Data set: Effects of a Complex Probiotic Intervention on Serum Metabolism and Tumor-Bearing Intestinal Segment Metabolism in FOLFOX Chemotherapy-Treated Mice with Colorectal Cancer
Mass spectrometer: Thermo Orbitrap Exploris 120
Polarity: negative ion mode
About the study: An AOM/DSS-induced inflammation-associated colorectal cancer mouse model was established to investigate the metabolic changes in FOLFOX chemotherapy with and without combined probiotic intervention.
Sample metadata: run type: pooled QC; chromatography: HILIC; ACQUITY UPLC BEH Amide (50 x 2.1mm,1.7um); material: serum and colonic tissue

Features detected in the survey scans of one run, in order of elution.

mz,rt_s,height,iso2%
399.009,246,2.7e5,-
420.009,246,2.4e5,-
343.018,246,2.3e5,-
290.954,246,2.1e5,-
250.993,246,1.6e5,-
288.939,246,1.5e5,-
319.042,247,1.8e6,-
404.045,247,4.7e5,-
253.009,247,3.1e5,-
334.124,247,1.7e5,-
494.057,247,1.7e5,-
262.056,247,1.6e5,-
270.001,247,1.4e5,-
566.121,248,1.2e6,9
216.134,248,5.4e5,-
303.082,248,5.0e5,-
401.024,248,2.9e5,-
588.103,248,2.3e5,-
282.557,248,1.6e5,-
326.978,248,2.9e5,-
210.991,248,2.5e5,-
210.028,248,2.4e5,-
459.030,248,2.2e5,-
138.980,249,1.7e6,-
228.975,249,6.1e5,-
459.064,249,5.5e5,-
291.082,249,5.0e5,-
311.014,249,4.7e5,-
604.208,249,4.0e5,-
319.006,249,4.0e5,-
565.046,249,2.9e5,-
211.001,249,2.7e5,-
313.990,249,2.6e5,-
368.998,249,1.9e5,-
312.058,249,1.9e5,-
329.029,249,1.6e5,-
323.027,250,1.1e6,-
246.061,250,8.4e5,-
284.017,250,7.5e5,-
429.054,250,7.5e5,-
298.069,250,4.1e5,-
228.051,250,3.9e5,-
260.040,250,3.4e5,-
547.119,250,2.9e5,-
232.129,250,2.2e5,-
311.049,250,2.1e5,-
246.986,250,1.9e5,-
226.011,250,1.8e5,-
309.039,250,1.8e5,-
285.000,250,1.7e5,-
216.957,250,1.5e5,-
285.996,250,7.3e5,-
218.030,250,7.0e5,-
365.998,250,6.5e5,-
362.049,250,5.2e5,-
236.023,250,3.3e5,-
435.047,250,2.7e5,-
174.040,250,1.7e5,-
241.002,250,1.7e5,-
453.074,250,1.6e5,-
445.052,251,7.0e5,-
359.063,251,5.9e5,-
236.987,251,3.9e5,-
157.014,251,3.9e5,-
361.066,251,3.0e5,-
375.037,251,2.1e5,-
281.978,251,1.7e5,-
272.088,251,1.6e5,-
301.162,251,1.5e5,-
259.140,251,1.4e5,-
244.022,252,4.4e5,-
652.079,252,3.9e5,-
147.029,252,2.7e5,-
325.536,252,1.9e5,-
301.051,252,1.9e5,-
382.051,252,1.6e5,-
282.974,252,6.2e5,-
376.042,252,2.7e5,-
331.042,252,2.3e5,-
384.994,252,2.1e5,-
305.044,252,2.0e5,-
314.964,252,1.5e5,-
396.053,252,1.4e5,-
369.020,253,5.5e5,-
330.995,253,5.1e5,9
146.045,253,4.2e5,-
199.001,253,3.9e5,-
190.035,253,2.7e5,-
243.027,253,2.4e5,-
274.032,253,2.3e5,-
290.945,253,2.1e5,-
210.991,253,1.9e5,-
198.954,253,1.5e5,-
437.033,253,1.5e5,-
300.048,254,1.9e6,-
132.030,254,9.3e5,-
194.905,254,7.9e5,-
204.014,254,6.8e5,-
281.014,254,4.4e5,-
145.014,254,4.0e5,-
132.995,254,3.9e5,-
366.925,254,3.4e5,-
173.965,254,3.1e5,-
154.062,254,2.9e5,-
273.156,254,2.4e5,-
625.159,254,1.5e5,-
254.014,255,5.9e5,-
262.953,255,4.1e5,-
146.965,255,3.9e5,-
235.953,255,3.4e5,-
384.032,255,2.9e5,-
243.061,255,2.5e5,-
143.991,255,1.8e5,-
271.999,255,1.6e5,-
210.972,255,1.6e6,-
270.938,255,8.3e5,-
287.952,255,7.5e5,-
209.975,255,4.3e5,-
205.035,255,4.3e5,-
289.948,255,3.4e5,-
200.964,255,2.4e5,-
302.146,255,2.2e5,-
235.008,255,2.2e5,-
101.980,255,1.9e5,-
272.882,255,1.8e5,-
350.987,255,1.7e5,-
312.985,255,1.5e5,-
255.985,255,1.5e5,-
117.019,256,1.3e6,-
482.101,256,7.1e5,-
651.095,256,4.4e5,-
161.009,256,4.0e5,-
297.069,256,3.6e5,-
269.942,256,2.0e5,-
211.996,256,1.9e5,-
166.975,257,1.0e6,-
196.975,257,7.7e5,-
247.056,257,5.5e5,-
229.046,257,3.4e5,-
244.952,257,1.5e5,-
426.021,257,1.7e6,-
338.065,257,4.2e5,-
448.003,257,2.5e5,-
274.140,258,4.1e5,-
348.915,258,1.8e5,-
310.956,259,1.7e6,-
232.952,259,1.6e6,-
317.027,259,1.5e6,-
244.969,259,1.2e6,-
322.043,259,9.4e5,-
158.993,259,7.3e5,-
310.929,259,7.0e5,-
254.899,259,7.0e5,-
214.941,259,6.7e5,-
415.003,259,5.5e5,-
581.085,259,3.3e5,-
176.956,259,2.6e5,-
324.972,259,2.2e5,-
252.942,259,2.2e5,-
274.933,259,1.9e5,-
370.923,259,1.8e5,-
332.938,259,1.7e5,-
258.959,259,1.6e5,-
283.027,259,1.6e5,-
628.068,259,1.4e5,-
289.032,260,1.5e6,2
202.119,260,3.2e5,-
203.023,261,1.7e5,-
362.049,262,1.4e6,-
189.003,262,1.0e6,-
289.114,262,8.1e5,-
384.031,262,1.9e5,-
311.096,262,1.5e5,-
610.111,262,5.0e5,-
201.025,263,1.0e6,-
217.002,263,8.4e5,-
640.138,263,5.5e5,-
172.957,263,1.9e5,-
372.969,264,7.5e5,7
293.996,264,7.3e5,-
447.061,264,4.1e5,-
337.039,264,2.9e5,-
116.928,264,2.6e5,-
446.140,264,4.2e5,-
385.006,264,2.0e5,-
371.973,264,1.9e5,-
545.039,264,1.6e5,-
341.024,265,4.8e5,-
292.946,265,2.6e5,-
343.999,265,1.9e5,-
541.033,265,1.9e5,-
685.108,265,1.9e5,-
370.999,265,1.7e5,-
336.999,265,1.6e5,-
519.050,266,1.8e6,-
378.980,266,9.9e5,-
349.016,266,5.5e5,-
394.954,266,3.4e5,-
258.037,266,3.2e5,-
639.009,266,2.8e5,-
87.008,266,2.4e5,-
498.939,266,2.3e5,-
177.003,266,2.1e5,-
596.915,266,2.0e5,-
298.930,266,1.9e5,-
217.015,266,1.5e5,-
489.040,266,1.4e5,-
96.960,266,1.8e6,-
415.003,266,9.8e5,-
476.957,266,9.3e5,-
184.985,266,8.2e5,-
347.001,266,8.2e5,-
310.956,266,5.5e5,-
574.934,266,5.4e5,-
523.056,266,5.2e5,-
445.014,266,3.5e5,-
451.048,266,3.1e5,-
492.931,266,2.9e5,-
662.155,266,2.8e5,-
416.965,266,2.5e5,-
590.907,266,2.2e5,-
340.967,266,2.0e5,-
330.574,266,1.8e5,-
358.947,266,1.7e5,-
514.913,266,1.7e5,-
736.986,266,1.7e5,-
694.891,266,1.6e5,-
376.028,266,1.5e5,-
612.888,266,1.4e5,-
672.908,266,1.4e5,-
364.967,267,1.9e6,-
454.975,267,5.6e5,-
377.011,267,1.8e5,-
252.941,268,8.6e5,-
252.951,268,5.4e5,-
254.899,268,5.2e5,-
273.001,268,5.1e5,-
312.941,268,2.1e5,-
370.979,268,1.7e5,-
314.027,268,1.6e5,-
288.986,268,1.6e5,-
326.988,268,1.5e5,-
582.116,268,6.8e5,-
512.821,268,3.1e5,-
414.844,268,1.9e5,-
575.882,269,1.9e5,-
400.040,269,1.6e5,-
212.980,270,1.7e6,-
357.946,270,7.9e5,-
136.964,270,3.9e5,-
387.116,270,3.6e5,-
275.943,270,2.8e5,-
222.014,270,2.1e5,-
673.859,270,1.8e5,-
569.873,270,1.7e5,-
275.016,270,1.5e5,-
379.928,270,1.4e5,-
694.918,270,4.9e5,-
258.985,270,3.6e5,-
770.913,270,3.6e5,-
792.895,270,3.0e5,-
373.921,270,2.8e5,-
813.956,270,2.7e5,-
400.988,270,2.4e5,-
498.966,270,2.3e5,-
234.940,270,2.2e5,-
329.986,270,1.9e5,-
303.012,270,1.8e5,-
476.983,270,1.7e5,-
306.961,271,8.1e5,-
672.936,271,7.2e5,-
455.924,271,6.0e5,-
433.941,271,5.9e5,-
158.925,271,5.6e5,-
335.965,271,5.5e5,-
574.959,271,4.9e5,-
715.979,271,3.6e5,-
281.030,271,3.6e5,-
596.942,271,3.4e5,-
553.901,271,3.3e5,-
471.897,271,2.6e5,-
219.977,271,2.6e5,-
618.002,271,2.2e5,-
667.849,271,1.9e5,-
710.892,271,1.8e5,-
737.961,271,1.5e5,-
259.970,272,8.2e5,-
531.917,272,6.0e5,-
296.981,272,4.3e5,-
390.899,272,4.0e5,-
651.876,272,3.5e5,-
629.894,272,2.5e5,-
749.852,272,1.9e5,-
555.863,272,1.7e5,-
689.832,272,1.5e5,-
209.029,272,4.2e5,-
400.027,273,9.3e5,-
462.065,273,6.1e5,-
230.529,273,3.1e5,-
554.121,273,3.0e5,-
560.041,273,2.0e5,-
709.119,274,1.7e6,14
807.095,274,3.0e5,-
633.125,274,3.0e5,-
165.040,274,2.7e5,-
667.062,274,2.5e5,54
731.101,274,2.5e5,-
829.076,274,2.0e5,-
358.964,274,1.4e5,-
421.053,277,2.4e5,-
714.983,277,2.3e5,-
617.006,277,2.2e5,-
323.076,277,2.1e5,-
812.960,277,2.0e5,-
392.071,277,2.4e5,-
168.042,278,1.5e6,-
519.030,278,4.0e5,-
659.053,278,3.8e5,-
671.941,278,2.9e5,-
415.967,278,1.6e5,-
681.035,278,1.6e5,-
475.988,279,1.8e6,-
378.011,279,1.1e6,-
561.076,279,4.7e5,-
399.993,279,4.6e5,-
463.100,279,3.3e5,-
757.030,279,2.9e5,-
855.006,279,2.6e5,-
513.944,279,2.1e5,-
611.920,279,1.9e5,-
362.037,279,1.7e5,-
573.964,279,9.3e5,-
497.970,279,5.4e5,-
595.947,279,5.0e5,-
693.923,279,3.3e5,-
791.899,279,1.6e5,-
583.059,279,1.6e5,-
709.896,280,1.6e5,-
338.987,280,1.5e6,-
186.964,282,1.1e6,-
510.860,282,2.1e5,-
194.937,283,8.0e5,-
526.831,283,1.5e5,-
196.894,284,1.4e6,-
314.904,284,1.4e6,-
412.881,284,1.1e6,-
334.878,284,9.0e5,-
330.879,284,5.0e5,-
428.855,284,4.4e5,-
630.816,284,1.5e5,-
254.912,284,1.7e6,-
236.902,284,1.1e6,-
232.901,284,4.2e5,-
291.082,284,4.0e5,-
532.841,284,2.9e5,-
450.838,284,2.8e5,-
548.814,284,2.3e5,-
454.837,284,2.2e5,-
534.803,284,1.9e5,-
314.893,284,1.8e5,-
197.894,284,1.7e5,-
216.928,285,1.3e6,-
198.917,285,5.1e5,-
434.864,285,3.5e5,-
625.184,286,2.0e5,-
345.925,287,1.5e5,-
467.034,287,5.9e5,-
586.993,287,2.4e5,-
131.082,287,1.5e5,-
173.104,288,1.9e6,-
391.039,288,3.6e5,-
171.910,288,3.2e5,-
255.106,288,3.1e5,-
489.017,288,3.0e5,-
565.010,288,2.7e5,-
369.058,288,2.2e5,-
271.080,289,4.2e5,-
341.998,289,1.9e5,-
309.036,289,1.7e5,-
228.920,289,1.2e6,-
293.062,289,4.0e5,-
191.030,289,3.6e5,-
156.936,290,2.0e5,-
145.098,292,8.1e5,-
159.965,292,3.9e5,-
265.056,292,2.5e5,-
323.145,293,2.8e5,-
281.014,293,2.0e5,-
421.121,293,1.8e5,-
282.974,295,6.1e5,-
96.967,295,1.5e5,-
116.982,295,2.4e5,-
281.978,295,1.6e5,-
191.030,296,3.6e5,-
270.938,297,9.9e5,-
118.998,297,4.6e5,-
269.942,297,2.7e5,-
209.975,297,2.5e5,-
472.820,297,1.6e5,-
210.972,297,9.8e5,-
